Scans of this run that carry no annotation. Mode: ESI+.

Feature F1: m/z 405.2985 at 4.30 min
57.073/109 71.087/105 149.023/187 280.098/65 284.289/69 284.304/61 309.228/145 325.315/178 326.344/999 350.202/72 350.341/799 367.255/306 367.319/274 367.344/88 383.342/76 400.251/85 400.341/183 400.374/414

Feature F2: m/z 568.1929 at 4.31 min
149.020/332 237.072/128 239.146/195 326.343/999 350.344/885 355.075/127 367.202/219 367.250/279 367.328/195 367.361/130 400.376/396 405.307/186 405.335/147 419.300/170 419.323/170 452.395/577 519.133/142 568.194/149

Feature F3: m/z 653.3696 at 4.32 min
184.073/784 326.345/296 350.343/206 367.318/105 367.351/83 400.304/77 400.383/176 405.318/92 417.357/74 419.308/75 447.170/118 452.374/150 519.144/81 568.485/170 647.400/80 647.438/89 647.464/80 647.505/999

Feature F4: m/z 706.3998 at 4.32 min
184.073/163 326.338/63 350.338/94 371.106/49 400.376/44 413.263/41 447.172/91 452.359/45 452.389/57 647.445/42 647.510/242 647.545/59 653.343/999 653.447/41 653.479/55 653.537/78

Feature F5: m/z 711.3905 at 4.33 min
59.063/110 184.073/124 326.335/59 350.346/93 367.265/70 400.381/93 405.326/69 447.174/102 647.449/85 647.512/495 653.344/999 653.543/104 689.496/83 706.379/268 706.465/185 706.508/119 706.552/169 711.393/719

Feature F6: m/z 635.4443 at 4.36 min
59.062/78 416.308/52 443.317/67 577.391/543 594.440/999 635.444/749

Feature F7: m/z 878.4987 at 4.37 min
577.391/110 594.441/153 635.447/360 693.483/999 878.501/985

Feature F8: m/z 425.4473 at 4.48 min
88.112/524 149.022/193 360.323/999 396.392/261 419.307/185 419.342/73 425.443/82

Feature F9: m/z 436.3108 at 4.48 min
149.023/221 167.035/41 239.145/40 360.323/999 376.284/63 394.299/411 396.322/48 396.394/314 408.323/66 419.309/110 419.326/128 419.380/76 425.281/132 425.337/105 425.366/55 425.390/77 436.315/879

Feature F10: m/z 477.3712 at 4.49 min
59.062/132 149.024/101 335.178/81 360.324/577 377.129/42 391.289/119 392.286/94 394.297/427 396.392/133 412.303/63 419.275/41 419.316/176 419.362/101 425.263/62 425.319/44 436.312/999 436.400/75 436.428/44

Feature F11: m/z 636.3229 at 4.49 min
360.323/391 391.291/67 392.290/86 394.294/372 396.392/109 417.152/130 419.307/125 419.324/98 425.260/78 425.287/80 425.451/85 436.309/999 436.399/109 477.241/71 477.309/94 477.374/542 595.285/65 619.293/531

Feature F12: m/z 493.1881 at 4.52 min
223.052/121 241.063/40 393.374/111 411.385/177 451.376/999 493.192/488

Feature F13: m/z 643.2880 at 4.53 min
119.085/48 399.149/62 411.386/60 451.376/366 493.192/267 605.319/999 626.413/117 643.294/882

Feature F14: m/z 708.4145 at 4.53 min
88.113/190 184.073/55 451.376/149 493.193/127 605.318/494 626.414/77 643.296/766 643.446/38 661.302/36 708.419/999

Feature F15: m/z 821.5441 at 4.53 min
184.073/50 219.174/173 350.172/398 451.376/65 493.189/71 568.334/329 605.317/256 626.413/44 643.292/457 690.486/42 708.417/999 708.495/682 786.506/704 804.518/65 821.540/750

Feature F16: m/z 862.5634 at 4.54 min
59.063/49 219.175/151 350.171/497 568.341/362 605.324/83 643.294/153 708.420/502 708.498/311 786.503/987 821.545/822 862.571/999

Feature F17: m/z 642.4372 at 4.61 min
119.086/73 215.143/42 223.053/174 271.208/95 279.114/176 335.180/116 397.061/79 433.159/53 453.123/461 505.355/46 509.188/999 565.248/438 621.314/998 625.324/143 625.408/311 642.439/164

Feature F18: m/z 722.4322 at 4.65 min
102.128/156 223.052/42 279.114/36 433.155/38 453.123/80 509.186/159 565.249/64 621.312/898 722.426/999

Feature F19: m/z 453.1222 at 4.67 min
115.058/59 128.069/50 141.073/70 143.089/26 147.023/62 211.062/32 223.052/322 241.064/123 397.053/125 397.074/81 453.126/999

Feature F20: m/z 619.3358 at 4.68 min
141.072/94 143.088/98 147.023/85 159.092/52 211.058/72 223.055/862 239.043/101 241.065/295 279.114/123 397.062/245 453.119/999 453.139/428

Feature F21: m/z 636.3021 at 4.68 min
141.069/42 147.016/42 159.085/83 223.050/554 239.049/81 241.058/95 279.122/73 397.044/105 397.068/267 453.121/999 453.144/273 619.282/87 619.327/196 621.308/65

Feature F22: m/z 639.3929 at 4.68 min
271.205/117 272.209/136 279.114/136 280.117/119 335.177/183 336.180/208 453.122/167 454.126/194 509.184/318 510.188/523 565.247/246 566.250/698 621.312/165 622.313/999 623.368/119 623.752/130 624.132/265 624.324/116

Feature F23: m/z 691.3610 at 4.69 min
71.061/43 621.310/168 643.294/999 666.369/312 691.365/82

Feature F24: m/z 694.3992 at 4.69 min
74.098/155 579.531/154 621.314/174 643.296/999 666.368/272 691.366/122 694.399/862

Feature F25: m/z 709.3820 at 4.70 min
88.113/999 89.116/230 621.313/114 707.166/44

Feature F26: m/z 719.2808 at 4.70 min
708.418/227 709.421/999 719.277/158

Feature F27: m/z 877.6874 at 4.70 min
708.422/218 709.421/999 719.283/290

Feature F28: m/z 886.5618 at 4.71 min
385.276/166 387.287/230 708.416/207 709.421/999 717.390/47 719.282/278 737.294/57 869.529/46

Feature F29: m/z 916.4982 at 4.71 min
385.275/285 387.292/300 509.191/47 565.251/60 621.312/767 638.336/474 695.514/44 708.414/208 709.417/999 719.281/246 851.531/46 886.534/251 916.503/55

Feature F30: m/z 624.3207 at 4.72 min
223.052/21 224.055/22 225.057/15 272.208/17 280.117/21 281.122/18 336.181/21 337.184/19 338.186/13 454.129/15 455.126/45 456.129/45 510.190/24 511.192/109 512.195/174 567.253/49 568.257/152 624.321/999

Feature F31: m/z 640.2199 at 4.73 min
280.118/42 336.181/55 337.184/45 454.127/68 455.130/82 510.189/202 511.192/337 566.252/103 567.255/335 622.315/111 623.317/999

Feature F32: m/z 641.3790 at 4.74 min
455.129/42 510.190/44 511.193/135 512.195/130 567.255/65 568.258/129 623.319/99 624.320/999

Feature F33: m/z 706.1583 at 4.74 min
455.132/48 456.132/43 511.193/138 512.196/208 567.256/51 568.256/156 624.320/999 641.347/129

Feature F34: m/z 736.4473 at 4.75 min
116.144/194 511.192/117 512.199/153 547.474/65 568.259/136 624.321/999 641.347/153 706.378/423 736.448/333

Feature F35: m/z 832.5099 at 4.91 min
592.454/999 647.506/178 832.517/254

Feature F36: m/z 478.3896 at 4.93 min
88.113/508 174.148/127 325.311/190 413.268/490 458.423/999 478.391/158

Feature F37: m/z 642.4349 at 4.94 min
105.071/63 325.309/134 385.297/55 413.267/472 458.424/999 478.391/239 505.358/57 625.412/799 642.444/440

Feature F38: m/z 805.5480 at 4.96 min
643.295/57 679.366/999 683.466/239 770.514/81 788.522/169 805.550/190

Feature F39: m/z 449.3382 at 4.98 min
59.063/518 284.295/106 301.140/303 354.374/999 449.337/235

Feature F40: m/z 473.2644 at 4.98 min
59.062/65 284.295/101 301.140/268 354.374/999 449.339/338 473.270/95

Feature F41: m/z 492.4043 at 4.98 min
59.062/63 102.129/242 284.294/99 301.140/230 354.373/999 449.339/425 473.263/116 492.397/143

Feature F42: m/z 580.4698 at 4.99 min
59.064/95 133.064/111 284.288/61 284.303/61 301.142/477 302.145/280 354.372/999 413.309/235 419.236/63 449.334/235 449.362/113 473.263/102 473.340/163 492.379/69 492.401/75 544.398/748 544.439/84 580.470/171

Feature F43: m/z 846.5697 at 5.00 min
179.106/93 219.174/228 364.188/48 413.270/72 470.231/128 526.291/110 582.353/67 632.332/127 688.397/365 744.460/148 800.527/207 817.546/999 846.571/254

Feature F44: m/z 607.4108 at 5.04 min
59.063/84 149.024/314 279.157/76 391.286/413 414.274/186 455.316/999

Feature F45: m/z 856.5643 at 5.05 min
149.023/49 385.282/58 391.286/316 414.263/216 455.315/999 607.321/86 607.395/297 607.430/172 607.463/49 607.483/99 671.508/614

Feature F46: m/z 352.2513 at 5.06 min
59.064/47 74.097/294 292.993/52 317.126/86 333.303/62 350.198/86 350.343/999 352.251/75

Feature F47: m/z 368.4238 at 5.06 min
88.113/58 335.285/40 350.343/363 351.239/59 352.220/45 352.254/47 352.359/999 368.427/330

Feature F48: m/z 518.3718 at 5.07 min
149.023/628 159.067/189 167.033/59 275.164/132 289.180/99 293.181/86 317.177/74 350.342/370 351.237/72 352.206/83 352.266/75 352.359/843 368.245/117 368.380/65 368.427/560 381.297/119 433.334/999 518.370/73

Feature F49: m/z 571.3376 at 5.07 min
149.022/476 159.065/159 275.163/94 289.186/112 350.337/167 350.353/267 351.246/133 352.357/999 368.245/100 368.359/82 368.426/445 381.289/144 381.308/197 416.214/146 433.335/957 483.381/78 518.363/76 571.335/193

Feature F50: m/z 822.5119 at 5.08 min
184.073/388 301.141/56 675.546/999 702.509/384 822.506/522

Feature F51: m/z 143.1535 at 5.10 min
56.050/16 59.064/375 60.084/51 71.059/28 84.082/112 101.110/164 143.154/999

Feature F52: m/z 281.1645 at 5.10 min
121.028/56 122.032/76 123.032/43 143.117/92 143.154/224 149.023/595 150.027/916 151.029/999 205.085/55 207.093/126 281.164/82

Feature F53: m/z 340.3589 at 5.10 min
143.120/27 143.154/45 149.023/349 150.026/431 151.028/613 205.086/39 206.089/46 207.090/103 281.167/90 340.360/999

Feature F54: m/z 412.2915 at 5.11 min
149.023/67 150.027/121 151.029/144 207.091/47 340.358/999

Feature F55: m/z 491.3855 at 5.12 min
59.062/999 147.021/42 147.116/62 165.037/48 340.359/977 383.314/45 395.397/169 412.285/165 415.212/247 417.162/421 432.234/106 432.281/116 441.299/159 441.368/44 474.302/45 487.234/90 487.256/72 487.430/77

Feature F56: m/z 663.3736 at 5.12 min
59.063/510 265.256/94 340.359/999 357.311/82 395.260/98 412.289/66 415.197/65 415.223/133 417.158/131 441.291/123 441.316/79 487.241/137 487.271/60 487.412/84 491.373/288 491.409/358 491.460/115 663.377/413

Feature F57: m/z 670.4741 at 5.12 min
119.086/246 265.252/77 340.323/70 340.358/805 385.302/163 395.272/85 417.160/319 432.266/227 441.301/163 487.218/100 487.443/73 491.375/151 491.400/213 519.354/108 653.474/371 663.371/522 663.426/186 663.477/999

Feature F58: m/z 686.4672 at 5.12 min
149.023/417 167.033/112 205.084/109 279.160/362 340.354/294 391.281/999 417.164/172 441.298/54 487.238/41 491.388/141 519.373/60 653.447/58 653.471/110 653.498/108 663.375/207 663.479/414 670.497/114 670.533/61

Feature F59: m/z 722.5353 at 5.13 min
102.129/93 149.022/318 167.034/100 184.074/209 205.086/98 279.160/409 340.358/174 391.284/917 417.156/60 491.388/100 653.477/168 663.365/200 663.474/441 670.488/62 670.513/106 686.465/104 686.574/57 722.531/999

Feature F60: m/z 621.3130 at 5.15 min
223.051/57 279.115/64 301.141/999 335.174/44 353.360/201 453.120/41 509.188/177 565.251/143 621.312/688

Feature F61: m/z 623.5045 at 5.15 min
223.054/78 271.208/58 279.115/82 301.141/622 335.175/55 353.362/111 453.124/123 509.186/376 565.250/187 621.310/999 621.401/45 623.503/631

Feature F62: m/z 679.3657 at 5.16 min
59.063/117 184.074/389 185.075/20 301.142/24 509.188/34 565.248/16 621.314/89 623.504/102 679.366/999

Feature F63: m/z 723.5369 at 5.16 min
184.073/94 540.477/121 621.316/28 623.499/26 664.469/193 678.509/341 679.367/626 679.510/271 723.543/999

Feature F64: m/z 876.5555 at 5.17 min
184.073/112 313.272/37 540.474/65 599.504/559 623.506/371 664.468/95 678.507/45 679.363/111 679.514/38 723.540/302 790.539/22 808.516/265 859.539/119 876.555/999

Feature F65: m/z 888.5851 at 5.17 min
599.508/149 695.506/999 723.546/40 876.557/340 880.515/756 888.581/67

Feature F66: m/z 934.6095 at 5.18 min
599.506/85 623.507/999 695.503/704 749.429/52 876.556/480 880.515/691 883.535/147 888.577/82 900.560/283

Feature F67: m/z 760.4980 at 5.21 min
184.073/388 219.174/80 575.499/82 619.474/167 701.558/999 702.439/77 702.559/707 719.459/241 719.573/111 760.501/334

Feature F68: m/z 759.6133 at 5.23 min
184.073/503 700.425/44 701.559/999 759.602/148

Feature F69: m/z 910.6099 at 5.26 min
723.534/87 724.542/140 725.546/999 852.558/107 858.579/310 874.542/140

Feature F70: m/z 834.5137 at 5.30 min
184.074/27 649.521/638 693.490/371 828.557/285 834.522/999

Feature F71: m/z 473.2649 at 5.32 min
59.063/88 149.023/999 167.032/87 279.165/96 366.281/49 366.370/47 391.288/403 417.158/281

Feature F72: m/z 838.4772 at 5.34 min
385.277/71 599.502/40 625.518/230 649.520/74 669.490/999 711.497/86 780.544/83 784.518/44 810.513/861 838.489/162

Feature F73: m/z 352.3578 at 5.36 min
74.098/122 149.023/999 352.356/700

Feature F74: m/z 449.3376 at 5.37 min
59.063/999 149.023/226 352.359/276 413.267/670 447.352/291 449.340/366

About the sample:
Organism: Mus musculus
Material: retinal tissue
Time: 1 year old
Genotype: Abca1/Abcg1 double knockout, rod specific
Project: Metabolomics Workbench ST000682 - GNPS - Retinal tissue knockout to study efflux of cholesterol (AGCA1/G1 double KO - TY and LysM cre) - part II
